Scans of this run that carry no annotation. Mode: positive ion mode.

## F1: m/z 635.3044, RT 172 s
151.109: 4
307.154: 5
325.203: 6
337.102: 7
343.164: 34
349.192: 4
454.231: 4
510.221: 4
574.470: 6
632.376: 4
633.338: 100
633.537: 5
633.597: 4
635.310: 42

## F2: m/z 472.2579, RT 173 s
89.055: 5
138.100: 5
214.145: 5
254.134: 7
305.168: 6
340.114: 6
345.192: 6
425.137: 6
429.196: 6
469.715: 6
469.751: 14
470.167: 7
470.242: 9
472.258: 100

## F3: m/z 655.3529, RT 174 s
278.158: 4
297.118: 4
305.162: 6
337.103: 45
338.107: 39
339.110: 8
487.115: 4
493.295: 4
519.970: 5
577.955: 4
608.118: 4
652.344: 14
653.334: 10
655.354: 100

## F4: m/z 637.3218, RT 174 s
180.108: 9
246.148: 8
283.140: 10
294.154: 9
321.167: 10
343.164: 29
344.175: 52
469.264: 13
510.222: 10
512.785: 8
609.911: 8
634.340: 8
635.313: 10
637.319: 100

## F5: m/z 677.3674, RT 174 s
133.083: 11
227.088: 5
337.106: 24
338.126: 4
351.195: 6
365.134: 25
365.203: 6
366.140: 8
510.866: 4
651.037: 4
666.374: 5
674.352: 30
674.857: 13
677.366: 100

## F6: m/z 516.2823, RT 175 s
144.075: 6
149.129: 6
177.114: 9
193.158: 9
211.170: 11
285.057: 9
307.148: 11
307.175: 7
360.143: 8
494.690: 7
513.270: 10
513.761: 8
514.278: 7
516.280: 100

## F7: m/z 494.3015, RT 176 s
160.990: 15
166.085: 9
177.111: 10
197.008: 14
249.045: 20
267.056: 73
285.022: 31
285.066: 43
301.094: 33
303.031: 100
304.030: 11
305.024: 18
311.079: 16
459.135: 42

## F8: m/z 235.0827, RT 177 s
105.031: 8
161.009: 8
173.031: 9
182.979: 7
194.979: 9
197.009: 8
199.004: 9
199.063: 8
218.122: 8
219.051: 8
220.026: 5
232.110: 6
233.078: 100
235.086: 82

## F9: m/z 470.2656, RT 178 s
126.087: 2
166.084: 5
221.144: 2
233.078: 4
261.106: 5
273.163: 3
344.183: 3
345.182: 21
346.210: 2
372.116: 2
468.142: 2
468.267: 3
468.308: 8
470.264: 100

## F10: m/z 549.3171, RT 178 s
133.084: 2
233.078: 15
337.105: 100
338.111: 15
339.113: 3

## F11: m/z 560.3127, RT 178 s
89.053: 7
133.083: 23
149.060: 7
165.110: 8
166.089: 11
177.107: 8
199.128: 8
301.109: 8
355.029: 11
508.173: 10
511.237: 8
527.253: 8
557.291: 14
560.312: 100

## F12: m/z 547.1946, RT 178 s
166.088: 3
210.116: 4
233.076: 12
335.188: 3
337.104: 100
337.158: 3
338.107: 20
545.294: 4

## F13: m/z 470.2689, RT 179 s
81.028: 7
133.071: 8
225.078: 7
231.089: 8
248.060: 7
309.201: 7
337.101: 7
345.179: 25
346.132: 21
456.161: 8
467.261: 12
468.266: 9
468.305: 20
470.265: 100

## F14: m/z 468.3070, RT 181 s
133.082: 5
180.101: 22
189.100: 4
247.134: 5
287.162: 4
293.090: 4
303.167: 12
306.076: 5
345.143: 8
347.162: 15
422.299: 12
450.716: 6
466.286: 6
468.306: 100

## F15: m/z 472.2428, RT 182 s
180.102: 37
272.010: 14
275.174: 19
279.070: 12
303.170: 100
304.170: 16
325.145: 12
345.141: 27
347.161: 50
348.160: 16
469.306: 17
470.168: 17
470.227: 12
470.290: 19

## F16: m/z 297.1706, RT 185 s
83.081: 27
124.072: 28
126.089: 100
126.120: 10
164.077: 10
176.074: 10
209.092: 9
211.122: 10
225.142: 10
257.173: 12
267.165: 10
272.154: 10
285.160: 19
297.172: 23

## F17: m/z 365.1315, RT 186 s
83.068: 2
155.041: 3
176.142: 3
193.923: 3
194.115: 3
221.080: 3
223.045: 3
236.131: 3
283.085: 3
293.110: 2
303.084: 3
305.178: 3
363.177: 4
365.137: 100

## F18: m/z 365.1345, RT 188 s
125.077: 3
126.091: 3
153.082: 3
160.990: 4
190.951: 3
247.128: 3
249.111: 4
275.166: 3
307.132: 4
319.105: 3
348.214: 3
360.191: 4
363.176: 4
365.138: 100

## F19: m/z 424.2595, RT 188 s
114.064: 5
181.000: 5
199.059: 5
218.110: 8
226.148: 10
298.168: 9
299.175: 37
300.181: 10
335.135: 6
338.652: 5
413.214: 5
422.252: 11
422.473: 7
424.259: 100

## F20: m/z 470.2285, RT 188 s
180.092: 10
224.107: 10
288.022: 12
302.126: 12
308.108: 12
337.079: 10
345.149: 100
346.153: 14
347.101: 12
347.152: 10
454.236: 11
455.701: 10
467.258: 14
468.318: 21

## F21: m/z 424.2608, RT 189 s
191.141: 6
218.119: 7
226.090: 6
235.047: 6
263.104: 8
298.182: 9
299.175: 28
307.059: 8
333.057: 7
367.080: 6
406.033: 6
415.201: 7
422.470: 7
424.258: 100

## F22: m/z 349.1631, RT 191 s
118.084: 16
137.102: 17
155.105: 16
183.114: 28
227.185: 20
247.059: 15
269.116: 18
279.028: 20
280.065: 18
295.078: 22
320.097: 16
322.089: 22
334.213: 18
349.168: 100

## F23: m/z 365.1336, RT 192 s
160.987: 5
166.089: 4
203.160: 3
225.105: 3
240.121: 4
242.924: 3
243.099: 8
244.145: 3
319.070: 4
334.067: 3
339.041: 3
363.132: 3
363.223: 5
365.136: 100

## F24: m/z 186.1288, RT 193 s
77.002: 3
127.091: 15
135.080: 4
145.103: 13
163.008: 4
163.114: 100
164.053: 4
165.114: 3
171.068: 4
173.037: 4
173.061: 7
181.123: 14
181.946: 4
186.132: 18

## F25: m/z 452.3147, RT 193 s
166.057: 11
180.074: 9
204.948: 10
216.047: 8
230.884: 10
253.162: 10
290.088: 8
305.099: 11
381.425: 10
387.132: 8
406.129: 9
431.068: 8
450.300: 17
452.313: 100

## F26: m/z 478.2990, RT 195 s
211.087: 15
233.118: 16
271.064: 17
309.074: 12
336.233: 12
358.105: 14
380.329: 56
382.342: 16
398.342: 43
399.348: 19
431.296: 15
440.200: 15
468.273: 14
478.301: 100

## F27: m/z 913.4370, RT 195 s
243.145: 9
408.089: 9
451.186: 9
455.692: 8
457.220: 100
458.236: 33
460.177: 8
500.177: 8
648.104: 8
686.680: 8
777.605: 9
799.915: 8
846.693: 8
868.735: 11

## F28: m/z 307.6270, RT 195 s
122.094: 14
126.092: 23
129.056: 11
165.088: 9
182.116: 100
183.118: 21
193.120: 10
208.067: 10
224.112: 10
244.104: 9
263.158: 10
289.123: 10
289.246: 9
297.113: 9

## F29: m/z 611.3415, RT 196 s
180.101: 98
181.101: 7
182.081: 6
303.171: 100
304.175: 7
305.189: 15
306.180: 6
317.160: 3
484.245: 29
485.252: 10
486.250: 4
609.255: 4
609.333: 19
611.349: 10

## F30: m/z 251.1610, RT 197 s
109.099: 6
125.077: 6
229.074: 5
233.117: 4
251.162: 100

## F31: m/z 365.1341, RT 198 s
125.092: 4
126.089: 3
130.062: 3
163.104: 3
167.069: 3
232.137: 3
263.199: 3
273.164: 3
298.886: 3
310.966: 4
349.170: 3
353.128: 4
363.220: 4
365.135: 100

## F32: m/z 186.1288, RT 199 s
75.021: 14
79.020: 17
89.050: 11
121.063: 8
127.091: 42
135.078: 8
143.093: 9
145.102: 47
163.091: 21
163.114: 100
166.095: 8
173.059: 9
179.948: 10
181.124: 18

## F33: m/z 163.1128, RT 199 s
102.022: 12
105.031: 100
128.047: 12
129.045: 9
137.052: 21
139.853: 8
140.054: 15
143.997: 11
145.046: 18
149.063: 12
151.064: 35
152.063: 12
160.072: 24
163.114: 22

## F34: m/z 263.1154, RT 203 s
95.080: 2
214.217: 2
261.109: 100
263.114: 22

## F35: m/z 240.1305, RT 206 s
105.030: 22
117.088: 12
163.073: 100
164.076: 8

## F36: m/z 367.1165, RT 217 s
151.112: 3
197.085: 4
198.138: 4
218.988: 4
219.941: 4
229.192: 3
252.104: 3
267.139: 4
284.159: 5
301.014: 5
309.175: 4
365.134: 100
365.177: 7
367.119: 12

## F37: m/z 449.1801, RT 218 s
133.065: 7
135.116: 6
149.056: 6
160.074: 11
164.075: 5
295.021: 5
325.151: 19
326.167: 7
327.150: 6
333.093: 21
374.703: 5
447.232: 9
447.270: 7
449.179: 100

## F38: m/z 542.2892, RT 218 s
162.110: 100
163.108: 5
169.096: 5
286.884: 4
337.105: 9
339.180: 6
411.031: 7
444.189: 4
477.520: 4
479.025: 5
483.212: 19
484.220: 6
540.328: 6
542.289: 28

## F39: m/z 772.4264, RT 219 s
180.100: 66
303.169: 87
304.177: 17
326.176: 14
338.111: 20
357.178: 39
358.187: 42
482.269: 100
483.240: 15
483.264: 17
593.325: 13
647.313: 15
647.346: 13
649.349: 16

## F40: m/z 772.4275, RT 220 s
180.098: 17
303.170: 62
304.164: 22
313.116: 11
357.185: 53
358.188: 23
445.211: 11
482.266: 100
483.269: 36
508.162: 11
523.494: 11
563.186: 11
647.339: 15
685.383: 12

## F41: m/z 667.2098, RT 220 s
239.145: 3
251.131: 3
337.104: 72
338.115: 7
339.107: 5
353.098: 100
354.103: 20
355.101: 4
367.244: 3
455.173: 3
610.523: 3
611.691: 4
619.071: 3
622.015: 5

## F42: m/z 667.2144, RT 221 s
220.987: 2
221.120: 3
282.101: 2
334.111: 2
337.104: 53
338.104: 11
351.198: 2
353.103: 100
354.103: 8
489.781: 3
494.040: 2
540.875: 3
572.612: 3
665.449: 4

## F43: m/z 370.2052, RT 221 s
132.009: 13
133.099: 9
199.110: 7
219.139: 7
261.033: 5
273.089: 6
292.131: 6
292.181: 5
310.186: 27
312.132: 5
324.200: 18
328.712: 7
329.365: 6
370.207: 100

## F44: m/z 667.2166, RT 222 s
241.149: 7
284.043: 7
337.104: 48
338.106: 18
353.100: 100
354.104: 50
354.152: 6
361.159: 7
365.137: 11
391.215: 6
445.120: 7
553.948: 8
622.029: 8
665.298: 13

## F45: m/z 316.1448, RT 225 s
96.080: 4
111.076: 3
126.090: 6
149.057: 100
150.061: 8
180.101: 51
181.093: 5
222.034: 4
240.053: 9
258.103: 4
291.019: 4
297.247: 3
303.171: 10
304.145: 3

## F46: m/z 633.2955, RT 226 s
180.101: 10
216.804: 12
303.176: 9
329.115: 20
347.126: 32
349.140: 13
365.146: 14
367.154: 19
478.054: 9
508.214: 37
509.209: 9
631.281: 35
631.420: 9
633.292: 100

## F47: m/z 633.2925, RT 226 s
180.099: 20
254.066: 17
329.120: 16
337.104: 11
345.129: 17
347.131: 23
349.138: 26
367.159: 33
456.211: 19
508.213: 42
509.215: 13
510.227: 21
631.268: 31
633.296: 100

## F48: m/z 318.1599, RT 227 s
119.080: 5
124.074: 7
149.057: 18
150.057: 6
168.102: 5
180.103: 100
181.107: 6
206.049: 12
224.059: 11
225.060: 5
242.068: 18
267.140: 5
295.137: 5
303.170: 12

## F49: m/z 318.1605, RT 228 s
124.072: 5
135.063: 7
143.107: 8
149.060: 16
150.062: 15
151.060: 5
180.099: 100
181.106: 8
193.050: 5
206.046: 5
222.066: 6
235.084: 6
253.199: 6
257.253: 7

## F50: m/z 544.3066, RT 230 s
162.112: 100
163.116: 7
233.082: 3
261.104: 3
337.108: 12
383.201: 3
485.232: 13
487.224: 6
493.109: 3
501.230: 5
541.296: 4
541.328: 3
541.374: 4
544.307: 17

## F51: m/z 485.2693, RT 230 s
162.081: 9
162.111: 100
163.118: 23
179.113: 10
259.137: 9
338.111: 11
342.170: 11
342.910: 11
371.095: 12
426.198: 17
434.203: 9
470.275: 9
483.299: 9
483.341: 9

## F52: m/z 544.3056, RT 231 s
162.110: 100
163.114: 16
285.088: 3
337.105: 14
367.298: 4
387.226: 3
420.160: 5
472.157: 5
485.227: 20
487.545: 6
541.290: 5
542.296: 5
542.333: 4
544.304: 50

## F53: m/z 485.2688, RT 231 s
162.110: 100
168.102: 9
301.211: 8
341.156: 8
342.178: 8
360.868: 9
391.084: 13
403.167: 12
426.194: 19
427.205: 14
430.160: 10
450.306: 8
483.266: 10
483.293: 10

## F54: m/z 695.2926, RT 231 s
298.168: 13
377.192: 10
389.201: 10
429.077: 10
523.430: 13
575.244: 10
607.031: 10
617.874: 11
635.266: 16
636.275: 14
637.273: 12
655.380: 12
679.335: 11
695.297: 100

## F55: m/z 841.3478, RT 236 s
364.224: 9
400.225: 12
461.191: 7
465.252: 7
491.039: 8
556.126: 7
585.812: 7
618.238: 7
655.092: 8
711.273: 7
722.279: 9
781.312: 24
838.505: 8
841.346: 100

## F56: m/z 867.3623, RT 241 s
129.071: 9
298.877: 7
305.191: 9
437.197: 20
453.172: 10
454.176: 8
455.178: 7
490.656: 7
589.825: 10
703.325: 8
717.275: 8
756.380: 9
807.339: 13
867.364: 100

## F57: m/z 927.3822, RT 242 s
179.098: 9
356.841: 9
373.747: 10
525.205: 9
573.384: 11
647.663: 12
657.783: 11
687.305: 11
807.355: 14
867.324: 9
868.357: 11
893.433: 10
924.018: 9
927.380: 100

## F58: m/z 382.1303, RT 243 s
84.961: 15
174.114: 14
190.017: 14
217.089: 16
259.094: 28
263.107: 15
327.206: 21
335.148: 15
339.233: 16
348.026: 15
351.020: 18
358.012: 15
369.053: 17
382.133: 100

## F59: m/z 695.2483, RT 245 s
190.950: 7
332.204: 7
337.106: 11
355.060: 8
381.131: 100
382.134: 13
383.139: 10
383.210: 7
437.204: 8
439.260: 8
526.206: 7
574.150: 8
693.323: 11
693.425: 14

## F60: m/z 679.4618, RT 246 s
135.016: 8
191.122: 8
213.110: 8
305.963: 7
337.107: 41
365.137: 100
366.139: 18
367.142: 7
367.210: 10
368.166: 11
369.193: 9
382.062: 8
544.060: 7
679.472: 60

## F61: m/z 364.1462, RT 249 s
119.081: 31
126.019: 26
226.045: 24
232.080: 36
240.148: 27
243.103: 24
249.127: 31
327.058: 26
334.098: 100
334.141: 45
354.189: 22

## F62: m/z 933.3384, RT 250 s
451.038: 4
469.046: 7
619.224: 100
620.228: 32
621.226: 10
622.232: 3
623.220: 2
637.235: 6
669.328: 2
933.338: 2

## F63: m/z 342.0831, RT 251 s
105.031: 84
106.033: 8
149.058: 100
163.071: 10
182.972: 5
220.989: 7
238.999: 10
265.015: 17
267.016: 7
281.031: 7
283.026: 67
284.027: 13
340.112: 11
342.081: 13

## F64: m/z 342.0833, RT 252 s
105.031: 73
149.058: 100
150.060: 8
163.073: 14
182.970: 7
239.003: 11
265.013: 22
281.032: 10
283.026: 63
284.030: 15
285.033: 5
340.113: 11
340.252: 4
342.086: 18

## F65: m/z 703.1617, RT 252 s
160.986: 3
267.057: 4
389.051: 24
389.200: 5
390.057: 5
391.048: 9
392.052: 3
407.057: 100
408.061: 16
409.017: 3
409.056: 19
409.181: 3
411.043: 4
546.776: 3

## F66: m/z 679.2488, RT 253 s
224.111: 5
293.981: 4
337.106: 62
338.113: 6
365.136: 100
365.194: 10
366.142: 38
367.242: 6
468.088: 5
502.210: 6
504.345: 5
539.201: 5
581.093: 5
677.452: 5

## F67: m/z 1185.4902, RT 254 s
231.134: 8
247.135: 7
599.326: 8
602.609: 7
650.823: 8
725.324: 7
733.341: 8
837.041: 8
985.017: 7
1005.434: 10
1065.457: 14
1125.473: 14
1181.596: 8
1185.488: 100

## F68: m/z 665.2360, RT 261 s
181.064: 2
337.106: 61
338.107: 18
339.106: 6
351.120: 100
352.123: 16
353.125: 4
455.672: 3
458.206: 4
477.248: 2
631.010: 4
647.057: 3
663.329: 3
663.378: 4

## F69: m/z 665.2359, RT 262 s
148.094: 4
149.086: 4
194.074: 5
337.107: 68
338.114: 18
351.120: 100
352.123: 14
353.129: 15
446.300: 5
491.264: 4
622.023: 4
623.393: 4
662.384: 4
663.450: 6

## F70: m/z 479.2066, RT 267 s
99.077: 4
159.081: 5
191.115: 5
206.130: 5
294.216: 5
303.274: 6
311.122: 5
375.297: 5
388.837: 4
409.017: 4
451.058: 4
461.342: 4
477.323: 6
479.202: 100

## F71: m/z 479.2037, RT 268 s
153.100: 6
165.124: 6
195.026: 4
242.058: 5
324.110: 4
339.296: 6
340.298: 7
369.145: 4
383.185: 5
443.656: 5
476.961: 4
477.257: 10
477.350: 6
479.207: 100

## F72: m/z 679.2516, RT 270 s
166.088: 2
337.105: 100
338.112: 16
339.109: 4
365.136: 75
366.143: 16
367.139: 3
676.411: 2

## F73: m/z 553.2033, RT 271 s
149.059: 71
150.058: 5
166.090: 6
181.101: 6
193.086: 14
227.210: 5
245.137: 9
337.112: 5
341.110: 6
550.331: 11
550.633: 5
551.312: 7
551.643: 7
553.202: 100

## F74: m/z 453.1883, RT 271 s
84.087: 8
85.057: 6
97.030: 6
115.072: 8
159.110: 8
209.042: 6
229.044: 11
270.155: 7
356.188: 7
368.168: 9
421.291: 9
434.781: 8
451.302: 10
453.186: 100

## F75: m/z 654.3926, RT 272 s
221.136: 3
267.173: 3
319.197: 3
335.148: 4
337.105: 100
337.205: 3
338.107: 33
339.106: 4
647.390: 3
651.383: 3
651.415: 3
652.340: 6
652.427: 2
654.385: 13

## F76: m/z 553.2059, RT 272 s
188.102: 2
239.173: 2
333.093: 7
387.138: 2
388.297: 3
391.713: 2
431.169: 4
549.851: 2
550.032: 3
550.322: 3
551.318: 15
551.438: 2
551.650: 4
553.204: 100

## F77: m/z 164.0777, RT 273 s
105.030: 100
106.033: 17
164.078: 65

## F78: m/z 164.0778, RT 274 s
105.030: 100
106.034: 17
164.078: 35

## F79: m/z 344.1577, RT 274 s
105.030: 13
163.074: 100
164.077: 11

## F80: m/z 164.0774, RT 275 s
105.031: 100
106.033: 12
164.078: 46

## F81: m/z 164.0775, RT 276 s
105.031: 100
106.033: 18
164.078: 41

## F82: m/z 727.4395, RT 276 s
87.041: 3
89.057: 3
131.069: 2
133.084: 6
166.088: 2
177.112: 3
243.150: 3
291.233: 3
382.113: 2
716.444: 2
724.431: 2
724.959: 14
725.456: 11
727.435: 100

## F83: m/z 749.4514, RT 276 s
89.056: 2
133.084: 5
146.094: 1
165.087: 2
177.114: 4
188.103: 3
247.205: 2
265.162: 2
291.230: 3
707.287: 2
746.434: 4
746.969: 12
747.470: 6
749.449: 100

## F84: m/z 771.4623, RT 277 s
89.055: 3
133.083: 4
177.112: 4
199.130: 2
247.204: 2
265.164: 2
291.230: 3
365.140: 5
427.109: 2
760.971: 2
768.463: 4
768.984: 15
769.481: 15
771.460: 100

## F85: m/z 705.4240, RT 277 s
365.137: 100
366.140: 20
702.942: 4
703.449: 3
705.421: 32

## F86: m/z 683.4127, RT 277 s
133.084: 4
177.111: 4
221.138: 2
247.204: 1
287.180: 1
291.233: 2
337.105: 3
338.106: 3
365.136: 6
366.140: 7
680.395: 3
680.932: 9
681.431: 7
683.409: 100

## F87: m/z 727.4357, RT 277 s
89.056: 2
133.084: 4
146.094: 2
177.111: 2
188.101: 2
265.164: 2
291.228: 2
716.448: 2
716.935: 2
724.423: 2
724.959: 17
725.331: 2
725.460: 12
727.435: 100

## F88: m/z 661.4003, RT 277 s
89.056: 3
133.085: 3
155.097: 3
177.112: 4
199.128: 2
221.139: 3
291.235: 3
365.136: 8
366.141: 3
650.909: 1
658.385: 2
658.917: 10
659.420: 6
661.394: 100

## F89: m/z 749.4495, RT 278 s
133.086: 2
155.100: 2
177.114: 5
210.114: 2
247.208: 2
248.203: 2
309.190: 2
407.207: 3
451.237: 2
595.349: 2
746.434: 2
746.967: 16
747.469: 14
749.446: 100

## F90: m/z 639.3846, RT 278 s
102.065: 1
133.085: 4
155.096: 2
165.091: 1
177.111: 3
221.140: 2
247.207: 1
291.231: 2
339.157: 2
628.392: 2
636.373: 3
636.901: 5
637.403: 4
639.383: 100

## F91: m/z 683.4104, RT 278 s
89.057: 3
133.083: 4
177.110: 3
188.106: 2
221.139: 2
243.151: 2
291.232: 2
338.111: 2
365.137: 5
366.141: 6
672.415: 2
680.930: 13
681.428: 6
683.409: 100

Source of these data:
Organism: Homo sapiens
Mass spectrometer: maXis
Material: feces
Clinical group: healthy
Dataset: DrugMetabolism
Accession: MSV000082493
